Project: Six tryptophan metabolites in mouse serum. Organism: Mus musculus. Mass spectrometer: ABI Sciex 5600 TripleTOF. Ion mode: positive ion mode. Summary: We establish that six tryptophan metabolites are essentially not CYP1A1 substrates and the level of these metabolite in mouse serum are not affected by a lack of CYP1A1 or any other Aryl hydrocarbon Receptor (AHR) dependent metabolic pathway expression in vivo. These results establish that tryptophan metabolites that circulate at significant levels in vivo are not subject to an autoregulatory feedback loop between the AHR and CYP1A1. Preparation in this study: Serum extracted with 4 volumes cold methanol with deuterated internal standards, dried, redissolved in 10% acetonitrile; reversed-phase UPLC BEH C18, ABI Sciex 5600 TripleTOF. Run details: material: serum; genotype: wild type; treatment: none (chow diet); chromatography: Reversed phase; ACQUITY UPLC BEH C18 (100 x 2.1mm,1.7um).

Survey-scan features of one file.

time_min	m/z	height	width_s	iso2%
7.38	392.2321	2.2e2	16	-
7.43	53.0127	4.3e2	13	-
7.43	297.1318	2.9e2	16	-
7.47	865.5050	8.4e2	18	-
7.47	920.5385	8.3e2	13	-
7.47	761.9506	8.2e2	18	-
7.47	816.4783	7.6e2	13	-
7.47	760.9457	7.2e2	18	-
7.47	140.0679	7.0e2	8	-
7.47	255.0569	6.5e2	13	-
7.47	288.0538	5.9e2	13	-
7.47	942.5399	4.9e2	13	-
7.47	412.1155	4.8e2	8	-
7.47	935.5390	4.6e2	16	-
7.47	824.4739	4.5e2	23	-
7.47	880.5139	2.9e2	39	-
7.47	803.8242	2.1e2	16	-
7.47	603.3682	2.1e2	18	-
7.47	636.7346	1.9e2	16	-
7.47	683.9286	1.5e2	21	-
7.51	936.0469	1.3e3	10	-
7.51	391.2285	1.3e3	18	-
7.51	253.1042	1.3e3	10	-
7.51	976.5704	9.8e2	16	-
7.51	928.5453	9.7e2	10	-
7.51	983.0660	7.1e2	18	-
7.51	804.1531	6.4e2	18	-
7.51	227.0591	6.2e2	13	-
7.51	636.3944	5.7e2	13	-
7.51	985.5738	4.7e2	31	-
7.51	413.2639	4.6e2	10	-
7.51	863.1651	4.4e2	21	-
7.51	113.9629	3.0e2	70	-
7.51	167.1052	2.4e2	10	-
7.51	820.8554	2.2e2	16	-
7.56	109.1005	9.4e2	10	-
7.56	872.5148	7.4e2	18	-
7.56	111.0798	7.2e2	18	-
7.56	540.1618	6.0e2	18	-
7.56	705.9128	5.5e2	23	-
7.56	673.7484	2.8e2	16	-
7.56	948.5301	2.7e2	26	-
7.56	253.1421	2.7e2	21	-
7.56	833.4777	1.7e2	23	-
7.60	991.0873	4.0e2	23	-
7.60	217.1051	2.4e2	18	-
7.64	197.1156	1.2e3	18	-
7.69	299.1452	1.2e3	13	-
7.69	872.0112	5.3e2	34	-
7.69	821.5106	4.5e2	23	-
7.69	710.4410	4.2e2	21	-
7.69	747.4599	4.1e2	18	-
7.69	413.2678	3.8e2	21	-
7.69	715.1107	3.7e2	16	-
7.69	332.0893	2.7e2	16	-
7.73	435.2543	1.3e3	16	-
7.73	983.5859	8.8e2	13	-
7.73	927.5405	7.6e2	26	-
7.73	817.4742	4.4e2	26	-
7.73	965.5668	4.4e2	18	-
7.73	783.2366	3.9e2	21	-
7.73	977.5694	3.5e2	23	-
7.73	860.5233	3.3e2	26	-
7.73	56.0113	2.7e2	18	-
7.77	139.1105	1.4e3	13	-
7.77	255.1577	1.0e3	28	-
7.77	983.5779	8.8e2	23	-
7.77	991.5833	6.0e2	39	-
7.77	825.7568	3.9e2	10	-
7.77	769.9751	3.7e2	13	-
7.77	141.9577	2.3e2	57	-
7.77	958.5578	2.3e2	21	-
7.77	929.0481	2.1e2	16	-
7.81	881.5382	4.6e2	16	-
7.81	641.3985	2.8e2	16	-
7.81	954.5632	2.3e2	21	-
7.86	894.0507	3.5e2	16	-
7.86	927.8765	3.4e2	16	-
7.86	774.4555	3.2e2	13	-
7.86	826.1842	2.9e2	23	-
7.86	964.0880	2.7e2	18	-
7.86	737.4336	2.1e2	13	-
7.90	988.4813	9.5e2	16	-
7.90	936.5687	4.3e2	16	-
7.90	789.8266	1.8e2	21	-
7.90	755.7241	1.7e2	10	-
7.94	922.5529	6.1e2	18	-
7.94	811.4893	5.7e2	18	-
7.94	992.1046	5.4e2	21	-
7.94	235.0939	4.7e2	8	-
7.94	848.5022	4.1e2	13	-
7.94	789.4864	3.5e2	21	-
7.94	881.2898	3.3e2	13	-
7.94	838.5150	3.2e2	16	-
7.94	908.5459	3.0e2	13	-
7.94	866.7910	2.9e2	18	-
7.94	967.0849	2.6e2	21	-
7.94	877.5393	2.5e2	16	-
7.94	923.2184	2.5e2	13	-
7.94	955.5612	2.4e2	18	-
7.94	849.7807	2.4e2	10	-
7.94	900.2288	2.3e2	16	-
7.94	986.8270	2.2e2	26	-
7.94	933.0714	2.2e2	21	-
7.94	962.5704	2.2e2	23	-
7.94	810.7572	1.9e2	10	-
7.94	869.7943	1.7e2	16	-
7.94	838.7695	1.6e2	10	-
7.99	479.2821	8.4e2	16	-
7.99	959.5651	5.5e2	18	-
7.99	905.5565	4.2e2	10	-
7.99	786.4888	4.1e2	18	-
7.99	863.5325	3.7e2	18	-
7.99	960.5818	3.2e2	34	-
7.99	982.5726	3.1e2	36	-
7.99	991.9163	3.0e2	16	-
7.99	959.9032	2.8e2	26	-
7.99	992.3590	2.7e2	13	-
7.99	866.5381	2.6e2	16	-
7.99	970.5905	2.5e2	26	-
7.99	989.5765	2.4e2	23	-
7.99	223.1317	2.4e2	13	-
7.99	922.0705	2.3e2	13	-
7.99	792.9940	2.2e2	16	-
7.99	947.5674	2.1e2	28	-
7.99	913.5488	1.8e2	21	-
7.99	920.0429	1.7e2	26	-
7.99	972.0790	1.7e2	21	-
8.03	885.5247	3.5e2	26	-
8.03	869.5423	2.1e2	13	-
8.03	731.2075	2.0e2	21	-
8.03	758.9747	1.9e2	10	-
8.03	971.1915	1.7e2	18	-
8.07	996.9251	4.0e2	26	-
8.07	814.5054	2.9e2	16	-
8.07	894.8055	2.5e2	10	-
8.07	894.5512	2.4e2	16	-
8.07	993.6038	2.3e2	18	-
8.12	949.8057	4.3e2	26	-
8.12	949.5809	4.1e2	23	-
8.12	898.0574	3.9e2	21	-
8.12	932.5717	3.4e2	26	-
8.12	814.2539	3.4e2	18	-
8.12	925.3242	3.1e2	16	-
8.12	901.9546	2.8e2	18	-
8.12	928.5692	2.8e2	13	-
8.12	951.7914	2.5e2	36	-
8.12	786.7437	2.4e2	16	-
8.12	956.5855	2.4e2	16	-
8.12	842.0198	2.2e2	18	-
8.12	927.3691	2.2e2	16	-
8.12	901.5571	2.2e2	23	-
8.12	971.3914	1.9e2	23	-
8.12	912.5555	1.7e2	18	-
8.12	968.9953	1.1e2	13	-
8.16	186.2214	3.4e2	8	-
8.16	971.8088	2.7e2	31	-
8.16	963.5837	2.5e2	18	-
8.16	897.8076	2.4e2	16	-
8.16	994.2067	2.3e2	16	-
8.16	915.7698	2.2e2	10	-
8.16	870.2954	2.2e2	18	-
8.16	974.5891	2.1e2	26	-
8.16	967.5906	1.8e2	18	-
8.16	55.0087	1.5e2	47	-
8.16	236.1668	1.4e2	31	-
8.20	925.5708	2.9e2	31	-
8.20	953.5911	2.8e2	21	-
8.20	953.3409	2.6e2	34	-
8.20	915.5589	2.3e2	23	-
8.20	982.2063	2.3e2	28	-
8.20	870.0409	2.2e2	16	-
8.20	223.0939	2.0e2	16	-
8.20	919.7894	1.5e2	21	-
8.20	873.5450	1.4e2	13	-
8.25	137.0953	1.9e2	16	-
8.25	945.5786	1.8e2	31	-
8.25	915.9657	1.6e2	13	-
8.29	227.1268	6.9e2	21	-
8.29	984.6032	2.8e2	21	-
8.29	975.5796	2.2e2	31	-
8.29	982.8107	1.9e2	10	-
8.29	959.9947	1.6e2	16	-
8.29	992.7970	1.4e2	18	-
8.29	873.9318	1.2e2	26	-
8.33	367.0219	5.7e2	26	-
8.33	523.3066	5.2e2	18	-
8.33	245.1375	4.2e2	16	-
8.33	215.1278	4.0e2	13	-
8.33	962.5864	3.7e2	18	-
8.33	405.2454	3.6e2	21	-
8.33	995.5978	3.0e2	34	-
8.33	963.1948	2.9e2	23	-
8.33	918.5656	2.8e2	16	-
8.33	918.7700	2.4e2	13	-
8.33	982.5992	2.3e2	21	-
8.33	987.5985	2.1e2	23	-
8.33	179.1053	1.6e2	21	-
8.38	327.1785	7.8e2	10	-
8.38	940.7852	5.3e2	16	-
